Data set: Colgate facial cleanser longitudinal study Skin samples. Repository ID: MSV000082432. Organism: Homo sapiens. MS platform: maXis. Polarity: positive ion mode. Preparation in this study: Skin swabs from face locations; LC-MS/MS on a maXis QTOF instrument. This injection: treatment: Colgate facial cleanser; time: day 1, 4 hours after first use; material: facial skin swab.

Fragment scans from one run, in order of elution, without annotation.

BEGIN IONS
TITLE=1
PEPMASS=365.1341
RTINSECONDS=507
111.1142 7
116.0786 7
123.1189 4
179.1403 6
181.1622 6
307.1451 5
327.1563 11
349.2055 6
363.1686 7
363.2229 16
365.1348 100
END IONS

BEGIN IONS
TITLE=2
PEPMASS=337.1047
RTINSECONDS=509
123.0367 5
156.1387 4
163.1450 2
184.1689 4
212.2389 2
226.2154 4
240.2371 6
254.2548 6
277.1322 4
303.3076 5
304.9479 3
319.2234 4
321.2965 3
335.1724 2
335.2358 2
337.1082 100
END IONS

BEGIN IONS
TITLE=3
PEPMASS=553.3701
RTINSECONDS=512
99.0835 35
101.0882 27
101.0987 29
117.0884 74
139.0288 28
151.1083 33
153.1222 34
157.0846 26
173.1478 100
191.1655 47
197.1148 30
201.1671 33
207.1872 32
211.1223 26
214.1472 31
294.2801 31
311.2021 58
355.0603 27
483.3685 24
543.3682 25
550.3808 36
551.6231 26
END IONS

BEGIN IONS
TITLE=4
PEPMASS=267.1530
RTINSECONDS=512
171.1155 85
225.2209 67
247.2068 63
249.1456 100
END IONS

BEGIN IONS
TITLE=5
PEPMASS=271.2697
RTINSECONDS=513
95.0877 57
99.0765 54
103.0804 100
115.0759 92
142.1034 45
158.0674 71
177.1643 75
243.2283 56
261.2334 65
262.2324 57
262.2664 60
END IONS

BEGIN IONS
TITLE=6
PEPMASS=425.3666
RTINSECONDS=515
107.0797 34
121.0951 51
132.1022 37
138.1328 53
175.1575 35
182.0847 53
189.1615 28
190.1658 56
203.1539 36
204.1801 28
215.0853 37
235.2033 39
249.1437 30
265.2494 84
270.2222 30
363.1758 56
407.0860 27
407.3477 100
408.3503 25
411.3804 44
423.3286 27
423.3707 65
END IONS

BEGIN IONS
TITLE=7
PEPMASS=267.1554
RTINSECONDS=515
111.1118 80
139.0667 89
153.0957 23
179.1013 78
184.0477 34
209.1183 100
249.1333 43
265.1273 84
END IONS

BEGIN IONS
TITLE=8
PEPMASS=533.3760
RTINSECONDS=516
105.0673 10
117.0901 6
173.1520 10
197.0781 7
217.1228 6
227.1227 5
254.2121 6
261.1451 6
263.2366 10
268.2591 5
278.1741 6
280.2560 8
295.1292 6
296.2607 26
329.1728 7
405.1417 5
431.3025 8
516.4971 6
530.3488 10
531.3635 8
531.4219 9
533.3745 100
END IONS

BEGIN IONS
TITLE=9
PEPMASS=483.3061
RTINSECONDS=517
159.1198 9
196.1096 7
201.1376 8
221.2456 7
227.1724 8
241.8554 6
271.1094 6
293.2931 7
307.1227 5
309.1628 7
361.2953 8
367.3630 7
381.2292 5
396.3339 12
418.1502 6
421.3853 5
451.3522 6
464.4216 5
467.4063 5
481.3506 4
481.4513 8
483.3085 100
END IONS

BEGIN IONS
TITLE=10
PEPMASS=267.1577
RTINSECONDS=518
95.0862 81
109.1045 100
157.0020 85
185.1420 85
209.1065 88
215.1502 93
223.1288 71
250.1508 86
END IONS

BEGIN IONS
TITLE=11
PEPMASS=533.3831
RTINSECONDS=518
92.0540 41
117.0911 31
135.0857 41
176.1362 53
187.1197 29
205.0866 35
223.0940 31
235.2422 44
250.2554 33
263.1293 33
280.2690 46
281.2124 30
296.2537 100
298.2749 31
319.1395 54
375.2187 35
475.2907 29
496.3343 38
517.4488 29
531.3032 35
531.3816 82
531.4379 39
END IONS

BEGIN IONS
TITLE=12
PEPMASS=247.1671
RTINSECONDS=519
124.0909 77
125.0817 17
126.9738 3
136.1100 11
149.0904 7
163.8987 11
206.1317 20
229.1371 11
247.1688 100
END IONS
